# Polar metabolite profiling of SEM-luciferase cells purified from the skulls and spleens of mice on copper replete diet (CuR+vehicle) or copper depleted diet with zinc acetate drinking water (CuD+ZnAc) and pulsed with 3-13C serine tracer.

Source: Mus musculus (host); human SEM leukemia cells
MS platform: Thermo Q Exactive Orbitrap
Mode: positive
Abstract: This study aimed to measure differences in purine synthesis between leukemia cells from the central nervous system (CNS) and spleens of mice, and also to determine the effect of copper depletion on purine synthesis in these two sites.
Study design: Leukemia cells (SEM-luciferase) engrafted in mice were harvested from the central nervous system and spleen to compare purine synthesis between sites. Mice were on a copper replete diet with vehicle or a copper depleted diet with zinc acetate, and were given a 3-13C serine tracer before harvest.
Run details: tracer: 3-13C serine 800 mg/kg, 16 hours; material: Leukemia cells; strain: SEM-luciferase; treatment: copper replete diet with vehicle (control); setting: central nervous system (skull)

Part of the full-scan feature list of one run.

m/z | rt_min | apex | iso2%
840.615 | 3.34 | 1.6e5 | -
254.205 | 3.34 | 1.6e5 | -
362.141 | 3.34 | 1.4e5 | -
156.149 | 3.34 | 1.3e5 | -
614.449 | 3.36 | 2.1e5 | -
725.497 | 3.36 | 1.8e5 | -
424.340 | 3.37 | 2.0e5 | -
348.309 | 3.37 | 1.8e5 | -
336.009 | 3.37 | 1.7e5 | -
506.224 | 3.37 | 1.7e5 | -
220.103 | 3.39 | 3.2e5 | -
220.129 | 3.39 | 2.2e5 | -
377.306 | 3.39 | 1.6e5 | -
165.017 | 3.39 | 1.6e5 | -
127.086 | 3.41 | 6.6e5 | -
111.055 | 3.41 | 1.7e5 | -
255.037 | 3.45 | 9.7e5 | -
112.086 | 3.45 | 2.9e5 | -
299.150 | 3.45 | 1.9e5 | -
172.060 | 3.47 | 5.8e5 | -
270.053 | 3.47 | 3.8e5 | -
369.332 | 3.47 | 3.4e5 | -
239.171 | 3.47 | 3.0e5 | -
358.351 | 3.47 | 2.4e5 | -
773.592 | 3.47 | 1.9e5 | -
132.065 | 3.47 | 1.6e5 | -
780.557 | 3.47 | 1.4e5 | -
330.249 | 3.47 | 1.4e5 | -
380.945 | 3.47 | 1.2e5 | -
87.623 | 3.47 | 1.2e5 | -
304.288 | 3.49 | 3.8e5 | -
203.110 | 3.49 | 2.2e5 | -
239.123 | 3.49 | 2.1e5 | -
862.599 | 3.49 | 2.0e5 | -
157.096 | 3.49 | 1.8e5 | -
489.331 | 3.49 | 1.4e5 | -
537.157 | 3.49 | 1.3e5 | -
419.090 | 3.49 | 1.3e5 | -
254.102 | 3.51 | 2.5e5 | -
267.187 | 3.51 | 2.5e5 | -
